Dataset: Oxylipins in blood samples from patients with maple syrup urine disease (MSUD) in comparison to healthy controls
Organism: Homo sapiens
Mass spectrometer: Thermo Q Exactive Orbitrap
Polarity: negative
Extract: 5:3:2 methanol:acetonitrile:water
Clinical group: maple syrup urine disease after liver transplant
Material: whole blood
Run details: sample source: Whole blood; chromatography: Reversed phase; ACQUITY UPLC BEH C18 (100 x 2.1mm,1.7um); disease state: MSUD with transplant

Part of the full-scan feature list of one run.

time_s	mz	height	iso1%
54	604.070	2.1e5	-
54	164.839	2.1e5	-
54	194.056	1.9e5	-
54	144.869	1.7e5	-
54	329.031	1.7e5	-
54	190.061	1.6e5	-
54	463.978	1.4e5	-
54	613.000	1.4e5	-
54	588.075	1.4e5	-
54	146.866	1.2e5	-
54	436.955	1.1e5	-
54	411.031	1.1e5	-
54	221.068	1.1e5	-
54	631.937	7.9e4	-
55	199.804	4.3e5	-
55	178.061	4.1e5	-
55	187.062	4.0e5	-
55	146.035	3.6e5	-
55	176.935	3.6e5	-
55	161.046	3.5e5	-
55	191.057	3.5e5	-
55	445.006	3.4e5	-
55	193.072	3.4e5	-
55	144.056	3.2e5	-
55	154.918	3.2e5	-
55	205.073	3.2e5	-
55	150.030	2.9e5	-
55	201.077	2.9e5	-
55	216.089	2.6e5	-
55	186.078	2.3e5	-
55	176.046	2.2e5	-
55	348.998	2.2e5	-
55	442.017	2.0e5	-
55	190.073	2.0e5	-
55	156.924	1.9e5	-
55	172.062	1.8e5	-
55	154.897	1.8e5	-
55	264.937	1.8e5	-
55	220.084	1.7e5	-
55	217.073	1.7e5	-
55	228.089	1.7e5	-
55	153.029	1.6e5	-
55	463.955	1.6e5	-
55	594.877	1.5e5	-
55	244.085	1.4e5	-
55	158.924	1.4e5	-
55	172.051	1.4e5	-
55	198.078	1.4e5	-
55	158.035	1.4e5	-
55	742.069	1.3e5	-
55	156.056	1.3e5	-
55	135.044	1.3e5	-
55	156.915	1.2e5	-
55	246.100	1.2e5	-
55	225.061	1.2e5	-
55	411.044	1.2e5	-
55	232.883	1.1e5	-
55	223.083	1.1e5	-
55	199.062	1.1e5	-
55	123.038	1.0e5	-
55	218.068	1.0e5	-
55	197.068	9.8e4	-
55	183.067	9.4e4	-
55	213.078	8.5e4	-
55	114.018	3.7e5	-
55	135.055	3.5e5	-
55	126.030	3.3e5	-
55	173.046	2.1e5	-
55	196.072	1.8e5	-
55	168.040	1.6e5	-
55	135.019	1.5e5	-
55	235.083	1.2e5	-
55	147.030	9.9e4	-
55	362.930	9.7e4	-
55	159.030	8.9e4	-
55	209.067	1.3e5	-
55	200.093	1.0e5	-
55	230.070	1.0e5	-
55	403.950	9.7e4	-
56	202.073	3.6e5	-
56	123.019	3.5e5	-
56	138.030	3.3e5	-
56	141.029	3.3e5	-
56	129.029	2.9e5	-
56	174.066	2.6e5	-
56	182.056	2.1e5	-
56	219.088	2.0e5	-
56	142.040	1.6e5	-
56	232.084	1.6e5	-
56	167.056	1.5e5	-
56	204.089	1.4e5	-
56	245.130	1.3e5	-
56	245.104	1.3e5	-
56	180.040	1.2e5	-
56	156.040	1.2e5	-
56	162.030	1.2e5	-
56	188.865	1.1e5	-
56	189.863	9.9e4	-
56	188.856	1.3e5	-
56	133.059	9.4e4	-
